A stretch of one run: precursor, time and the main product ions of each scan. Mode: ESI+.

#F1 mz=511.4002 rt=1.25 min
232.9852	31
304.8671	19
306.1827	12
390.9694	100
408.9844	21
475.3672	24
476.3709	11
476.3868	39
494.3900	71
511.3968	91

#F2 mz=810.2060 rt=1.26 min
557.1606	3
616.1730	100
810.1980	89

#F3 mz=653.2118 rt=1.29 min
59.0627	13
184.0721	5
530.9343	2
556.4378	3
593.2961	8
593.3224	2
653.2079	100

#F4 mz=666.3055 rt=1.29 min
184.0798	4
274.2778	6
282.0459	2
367.1948	15
501.1865	8
503.1885	8
550.2690	11
606.2727	16
606.2983	31
666.3062	100

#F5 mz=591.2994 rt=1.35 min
59.0626	7
104.1079	8
368.0630	10
449.1494	9
531.2418	15
531.3278	6
532.2499	100
533.3447	18
574.2315	54
574.4041	18

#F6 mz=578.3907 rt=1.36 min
104.1066	4
184.0732	14
502.3290	7
520.3389	100
578.3873	11

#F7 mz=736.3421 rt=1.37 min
483.2475	27
542.3222	100
617.1667	5
617.1959	4
618.1772	29
676.2453	5
736.3483	5

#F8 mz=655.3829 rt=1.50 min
317.1837	2
324.9067	2
427.0126	15
445.0144	1
461.3217	1
517.3372	1
535.2947	1
595.2636	1
595.3104	11
655.3801	100

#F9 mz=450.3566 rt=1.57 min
85.0294	4
195.0299	4
287.0809	4
349.1595	9
367.1683	4
415.3298	7
433.1472	27
433.1656	4
433.1891	4
450.3562	100

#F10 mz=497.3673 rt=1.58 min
86.0974	4
104.1079	15
105.1116	5
125.0004	7
184.0744	100
185.0769	30
314.2798	5
479.3322	30
495.7516	3

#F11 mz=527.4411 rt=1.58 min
59.0635	24
133.0848	6
184.0762	3
185.0821	2
217.0129	3
333.2297	3
386.2677	3
467.1734	3
510.4006	6
527.4396	100

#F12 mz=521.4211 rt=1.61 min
104.1077	25
184.0727	100
185.0760	25
195.0469	11
461.2480	22
462.2585	40
503.3306	33
503.3868	12
503.4084	26
521.4177	84

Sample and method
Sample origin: Homo sapiens
Sample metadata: time: baseline before first ECT; treatment: electroconvulsive therapy; material: blood plasma; clinical group: treatment-resistant depression; method: QTOF positive mode
Project: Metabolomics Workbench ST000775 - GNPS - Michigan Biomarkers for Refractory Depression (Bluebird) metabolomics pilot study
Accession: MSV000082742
